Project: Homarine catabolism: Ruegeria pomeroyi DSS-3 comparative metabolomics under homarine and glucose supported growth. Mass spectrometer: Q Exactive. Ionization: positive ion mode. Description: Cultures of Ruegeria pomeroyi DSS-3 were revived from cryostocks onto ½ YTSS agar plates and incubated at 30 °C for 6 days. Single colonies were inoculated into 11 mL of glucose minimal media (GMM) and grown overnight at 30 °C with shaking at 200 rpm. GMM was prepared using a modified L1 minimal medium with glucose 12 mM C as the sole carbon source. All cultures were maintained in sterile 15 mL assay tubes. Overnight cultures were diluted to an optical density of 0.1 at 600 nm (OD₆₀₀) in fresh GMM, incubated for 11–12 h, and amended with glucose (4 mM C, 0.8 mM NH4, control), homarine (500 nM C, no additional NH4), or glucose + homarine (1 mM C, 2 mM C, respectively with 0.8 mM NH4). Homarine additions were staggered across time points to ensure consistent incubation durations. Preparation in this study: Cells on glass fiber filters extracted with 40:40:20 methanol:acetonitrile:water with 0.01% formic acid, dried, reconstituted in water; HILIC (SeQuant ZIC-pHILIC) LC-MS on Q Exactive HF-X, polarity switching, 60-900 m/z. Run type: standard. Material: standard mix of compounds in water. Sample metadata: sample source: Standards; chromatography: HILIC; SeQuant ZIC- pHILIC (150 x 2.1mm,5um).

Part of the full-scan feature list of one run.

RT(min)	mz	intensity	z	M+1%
9.51	373.1639	4.9e4	-	-
9.51	137.1154	4.7e4	-	-
9.51	222.1124	4.4e4	-	-
9.51	226.1074	3.1e4	-	-
9.51	110.0605	3.1e4	-	-
9.53	244.1179	4.1e4	-	-
9.53	102.0342	3.6e4	-	-
9.53	141.0509	3.1e4	-	-
9.54	106.0866	1.7e5	-	-
9.54	162.1849	4.1e4	-	-
9.57	89.0351	3.3e4	-	-
9.57	120.0657	3.3e4	-	-
9.59	691.1019	8.4e4	-	-
9.59	299.9697	5.9e4	-	-
9.59	161.0961	5.1e4	-	-
9.60	424.0317	1.2e5	-	-
9.60	127.0729	7.7e4	-	-
9.60	165.0675	4.9e4	-	-
9.60	315.1583	4.1e4	-	-
9.60	187.1441	4.1e4	-	-
9.60	153.0658	3.3e4	-	-
9.60	106.0753	3.2e4	-	-
9.60	369.0401	2.9e4	-	-
9.60	106.0517	2.4e4	-	-
9.62	366.1440	4.2e4	-	-
9.62	536.1647	3.5e4	-	-
9.62	226.7768	3.4e4	-	-
9.63	88.0511	4.0e4	-	-
9.63	63.0641	3.5e4	-	-
9.63	156.0767	3.4e4	-	-
9.65	121.5702	7.1e4	-	-
9.66	60.0582	1.6e5	-	-
9.66	586.1766	1.6e5	-	-
9.66	452.2172	1.2e5	-	-
9.66	176.0918	6.4e4	-	-
9.66	523.0653	6.3e4	-	-
9.66	384.0103	4.8e4	-	-
9.66	84.0450	4.3e4	-	-
9.68	409.0630	4.3e4	-	-
9.68	105.0451	3.8e4	-	-
